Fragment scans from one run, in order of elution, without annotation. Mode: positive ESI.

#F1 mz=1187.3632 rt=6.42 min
806.570:100
784.591:62
1187.365:32
807.583:8
747.500:6
184.073:5
785.606:4

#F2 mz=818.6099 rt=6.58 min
818.610:100
760.590:23
184.073:18

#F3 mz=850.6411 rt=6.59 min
792.597:100
850.635:47
184.073:12

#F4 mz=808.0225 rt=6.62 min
184.073:100

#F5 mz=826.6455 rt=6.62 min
768.596:100
826.646:80
184.073:16

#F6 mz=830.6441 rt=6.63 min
772.595:100
184.075:68
771.497:28
647.512:24
760.575:12
760.605:9
381.230:5

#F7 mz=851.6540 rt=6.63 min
793.599:100
851.663:60
768.596:25
184.074:20
764.591:14
792.592:10
186.081:7
794.617:7
763.614:7
627.534:7

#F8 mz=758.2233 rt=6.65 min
184.073:100
185.076:14
740.618:4

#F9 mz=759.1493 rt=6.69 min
184.073:100
185.076:17

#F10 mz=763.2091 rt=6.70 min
184.073:100
185.076:39
186.077:25

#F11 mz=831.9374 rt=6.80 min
649.522:100
773.514:93
810.622:11
184.077:9
648.567:7
146.980:6
786.626:6
772.570:5
341.308:5
811.618:4

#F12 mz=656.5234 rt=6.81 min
656.532:100
337.274:82
639.509:29
639.489:19
359.264:17
335.267:12
267.213:9
621.507:8
201.163:7
600.370:6
591.382:4

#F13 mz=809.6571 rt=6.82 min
809.652:100
184.073:36
750.516:4
786.602:3
626.522:3
791.646:2

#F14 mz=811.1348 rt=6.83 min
184.073:100
185.076:18
125.000:7
809.015:5

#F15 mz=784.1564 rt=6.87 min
184.073:100
185.077:6

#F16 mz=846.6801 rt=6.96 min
788.611:100
184.073:43
787.608:12

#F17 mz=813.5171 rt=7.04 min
184.073:100
185.075:38
811.032:23
125.000:9
184.961:5
525.377:5
524.373:4

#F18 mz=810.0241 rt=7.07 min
184.073:100

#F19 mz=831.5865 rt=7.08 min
831.598:100
184.073:14
773.623:12
535.534:8
528.350:7
534.525:5
553.548:4
813.693:3
506.385:3
516.513:3
185.075:3
506.357:3
773.656:3
812.643:2
467.356:2
689.450:2
760.589:2
552.546:2
791.508:2
772.525:2
279.097:2
744.581:2
529.359:1
646.586:1
629.565:1
772.597:1
690.568:1
690.598:1
746.622:1
648.559:1
772.494:1
812.577:1
678.443:1
632.578:1
791.446:1
772.556:1

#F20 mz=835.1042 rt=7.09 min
776.526:100
652.534:69
651.533:58
775.525:55
184.073:18
630.555:11
629.550:8
146.982:7
835.101:6

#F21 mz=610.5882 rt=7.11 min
610.591:100
575.497:23
59.062:15
312.263:6
593.505:5
338.278:5
339.280:5
313.266:5
534.530:4
311.257:4
337.275:2
264.272:2
573.494:1
552.533:1

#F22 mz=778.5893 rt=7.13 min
637.553:100
389.306:98
386.279:90
387.283:60
385.275:42
393.297:41
390.278:41
392.294:27
394.299:22
760.568:9
512.316:7
184.073:6
509.287:5
636.537:5
510.295:5

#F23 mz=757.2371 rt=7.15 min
184.071:100
616.559:27
616.585:15
614.565:12
642.582:10
185.074:6
739.622:5

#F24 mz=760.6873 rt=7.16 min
184.072:100
185.075:36
742.631:13
758.217:6
124.999:6

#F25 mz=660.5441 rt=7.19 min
660.546:100
643.524:28
338.277:26
339.280:15
625.512:15
337.274:12
362.280:7
288.240:5
340.292:4
363.275:4
361.273:3
289.249:2
341.291:2
204.185:2
270.233:2
269.223:2
287.230:2
203.181:1

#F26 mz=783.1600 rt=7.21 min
184.073:100
642.558:79
641.554:18
185.076:13
724.545:7
355.319:6
600.569:6
598.551:4

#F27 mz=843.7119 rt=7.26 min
785.655:100
184.073:18
787.610:8

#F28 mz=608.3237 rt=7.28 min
608.328:100
573.489:34
313.274:13
591.500:7
335.259:5
337.186:4
280.119:4
311.261:4
337.275:4
281.122:4
336.182:4
338.186:3
279.118:2
339.289:2
261.221:2
272.208:2
552.267:2
223.053:1
224.054:1

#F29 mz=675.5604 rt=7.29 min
675.553:100
184.077:14
59.062:11
616.176:6
59.072:4
397.306:1

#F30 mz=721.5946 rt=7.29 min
580.540:100
579.538:14

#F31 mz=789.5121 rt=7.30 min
184.073:100
185.076:42
787.109:16
125.000:7

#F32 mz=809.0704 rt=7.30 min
749.565:100
625.579:87
184.075:79
750.573:36
789.629:33
748.557:17
784.614:16
626.584:14
749.526:13
667.576:12
580.542:10
627.558:10
624.551:9
783.640:7
624.575:7
721.567:7
185.080:6
585.587:6
751.522:5
146.983:5
668.567:4
626.531:4

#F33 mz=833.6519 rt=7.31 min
833.657:100
774.582:21
650.589:12

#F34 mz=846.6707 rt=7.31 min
788.621:100
846.665:30
184.073:11

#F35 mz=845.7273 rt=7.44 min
787.610:100
786.553:18
184.072:12

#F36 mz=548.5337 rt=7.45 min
548.539:100
236.234:24
264.269:23
530.518:9
530.544:6
282.278:5
254.253:3
489.243:2
121.098:2
312.323:1

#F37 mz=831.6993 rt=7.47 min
831.699:100
773.657:29
184.073:23

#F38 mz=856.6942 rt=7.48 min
798.642:100
796.644:19
184.074:10

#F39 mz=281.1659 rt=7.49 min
151.028:100
150.027:87
149.022:64
281.166:20
207.092:13
206.090:7
121.028:4

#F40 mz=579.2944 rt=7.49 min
301.142:100

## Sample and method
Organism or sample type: Homo sapiens
Method: reversed-phase LC-MS QTOF positive mode
Material: plasma
Clinical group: Pre-diabetic
Neuropathy: no neuropathy
Dataset: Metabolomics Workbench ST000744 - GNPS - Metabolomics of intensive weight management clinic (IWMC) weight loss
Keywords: Metabolomics Workbench, ST000744, MS analysis
